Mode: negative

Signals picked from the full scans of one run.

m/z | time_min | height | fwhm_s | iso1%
124.993 | 24.48 | 1.1e6 | 33 | -
102.008 | 24.48 | 5.1e5 | 96 | -
818.551 | 24.48 | 5.0e5 | 94 | -
185.028 | 24.48 | 2.0e5 | 47 | -
99.019 | 24.48 | 2.0e5 | 13 | -
130.057 | 24.48 | 1.3e5 | 13 | -
142.014 | 24.48 | 1.3e5 | 20 | -
148.009 | 24.51 | 2.6e5 | 37 | -
99.044 | 24.51 | 1.8e5 | 72 | -
73.028 | 24.54 | 8.6e5 | 92 | -
222.041 | 24.54 | 6.2e5 | 32 | -
265.147 | 24.54 | 2.1e5 | 20 | -
92.024 | 24.54 | 1.6e5 | 8 | -
205.007 | 24.54 | 1.3e5 | 29 | -
125.013 | 24.54 | 1.3e5 | 41 | -
155.509 | 24.54 | 1.2e5 | 26 | -
139.974 | 24.54 | 1.2e5 | 14 | -
125.003 | 24.57 | 8.2e5 | 18 | -
160.510 | 24.57 | 5.6e5 | 12 | -
128.011 | 24.57 | 2.1e5 | 117 | -
173.117 | 24.57 | 1.8e5 | 33 | -
186.996 | 24.57 | 1.6e5 | 14 | -
296.042 | 24.57 | 1.3e5 | 22 | -
180.007 | 24.61 | 2.5e5 | 137 | -
77.013 | 24.61 | 2.0e5 | 235 | -
124.960 | 24.61 | 1.9e5 | 151 | -
188.004 | 24.61 | 1.7e5 | 18 | -
159.101 | 24.61 | 1.5e5 | 37 | -
357.047 | 24.61 | 1.2e5 | 14 | -
136.039 | 24.61 | 9.3e4 | 12 | -
138.940 | 24.64 | 4.1e5 | 47 | -
161.509 | 24.64 | 2.5e5 | 22 | -
238.046 | 24.64 | 1.6e5 | 12 | -
258.005 | 24.64 | 1.4e5 | 41 | -
173.993 | 24.64 | 1.4e5 | 24 | -
245.021 | 24.64 | 1.3e5 | 33 | -
395.046 | 24.64 | 1.3e5 | 33 | -
150.042 | 24.64 | 1.2e5 | 28 | -
208.015 | 24.67 | 3.6e5 | 49 | -
221.020 | 24.67 | 2.9e5 | 90 | -
